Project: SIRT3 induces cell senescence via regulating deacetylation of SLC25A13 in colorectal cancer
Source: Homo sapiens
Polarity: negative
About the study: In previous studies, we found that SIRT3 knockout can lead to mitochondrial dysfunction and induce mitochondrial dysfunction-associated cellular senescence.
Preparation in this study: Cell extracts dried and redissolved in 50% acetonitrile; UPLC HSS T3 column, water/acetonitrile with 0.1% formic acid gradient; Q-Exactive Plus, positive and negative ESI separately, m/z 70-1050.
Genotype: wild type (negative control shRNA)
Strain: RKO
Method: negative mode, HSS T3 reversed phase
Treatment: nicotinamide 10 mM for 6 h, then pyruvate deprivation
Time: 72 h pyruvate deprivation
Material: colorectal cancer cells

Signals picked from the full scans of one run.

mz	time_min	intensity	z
225.9136	1.70	3.6e5	-
307.0519	1.70	3.2e5	-
171.9452	1.70	2.3e5	-
245.9730	1.70	2.0e5	-
234.9131	1.70	1.9e5	-
116.9266	1.72	1.7e6	-
262.0545	1.72	1.4e6	-
207.9991	1.72	1.2e6	-
88.9959	1.72	1.1e6	-
196.0459	1.72	1.0e6	-
174.0002	1.72	9.9e5	-
89.0503	1.72	9.7e5	-
335.1081	1.72	7.8e5	-
187.1071	1.72	6.6e5	-
134.8928	1.72	6.5e5	-
201.0497	1.72	6.5e5	-
248.0177	1.72	6.2e5	-
326.9623	1.72	5.3e5	-
355.0743	1.72	4.3e5	-
265.9582	1.72	4.2e5	-
209.9962	1.72	4.2e5	-
243.9762	1.72	2.8e5	-
332.1085	1.72	2.8e5	-
89.0287	1.72	2.3e5	-
145.0124	1.72	2.2e5	-
233.9454	1.73	8.7e5	-
435.0402	1.73	6.7e5	-
336.9911	1.73	6.5e5	-
111.0069	1.73	6.3e5	-
479.1058	1.73	5.8e5	-
149.0324	1.73	4.7e5	-
279.0834	1.73	4.3e5	-
99.9239	1.73	3.9e5	-
328.9599	1.73	3.6e5	-
267.9553	1.73	2.8e5	-
200.0395	1.73	2.5e5	-
312.8780	1.73	2.1e5	-
165.0274	1.73	2.0e5	-
374.0035	1.73	2.0e5	-
457.0220	1.73	1.8e5	-
380.9855	1.75	2.0e6	1
133.0138	1.75	1.2e6	-
363.0966	1.75	7.2e5	-
308.8839	1.75	5.4e5	-
269.9998	1.75	3.1e5	-
515.0535	1.75	2.7e5	-
474.0763	1.75	2.4e5	-
384.0308	1.75	2.2e5	-
780.1048	1.75	2.2e5	-
126.0051	1.75	1.7e5	-
127.0130	1.76	1.6e6	-
218.0281	1.76	1.2e6	-
143.0079	1.76	4.7e5	-
286.0157	1.76	4.1e5	-
422.0071	1.76	2.2e5	-
278.0535	1.76	2.1e5	-
218.9808	1.76	2.1e5	-
149.9815	1.76	1.7e5	-
290.0869	1.76	1.7e5	-
146.0440	1.78	1.6e6	-
173.0186	1.78	7.1e5	-
413.0220	1.78	6.2e5	-
345.0088	1.78	6.1e5	-
442.9865	1.78	6.1e5	-
347.0384	1.78	2.9e5	-
98.9540	1.78	2.3e5	-
112.0151	1.78	2.3e5	-
110.9680	1.78	2.1e5	-
245.1130	1.78	2.0e5	-
84.9493	1.78	1.9e5	-
93.0327	1.78	1.7e5	-
388.0121	1.78	1.7e5	-
164.0368	1.79	1.1e6	-
382.9824	1.79	7.2e5	-
293.0436	1.79	3.6e5	-
260.0562	1.79	3.3e5	-
302.0982	1.79	2.9e5	-
136.8898	1.79	2.2e5	-
288.0826	1.79	2.0e5	-
110.0228	1.79	1.9e5	-
281.0533	1.81	2.1e6	1
421.0043	1.81	1.5e6	-
102.9549	1.81	9.7e5	-
408.0044	1.81	5.2e5	-
279.0378	1.81	3.9e5	-
146.9948	1.81	3.0e5	-
390.1138	1.81	2.9e5	-
283.0771	1.81	2.2e5	-
206.0007	1.81	1.9e5	-
216.0296	1.83	1.1e6	-
187.0707	1.83	9.5e5	-
323.0074	1.83	4.8e5	-
323.0113	1.83	4.6e5	-
402.9673	1.83	4.3e5	-
176.0547	1.83	4.1e5	-
175.0230	1.83	4.0e5	-
373.0275	1.83	3.5e5	-
669.0431	1.83	3.5e5	-
303.0164	1.83	2.8e5	-
424.0745	1.83	2.5e5	-
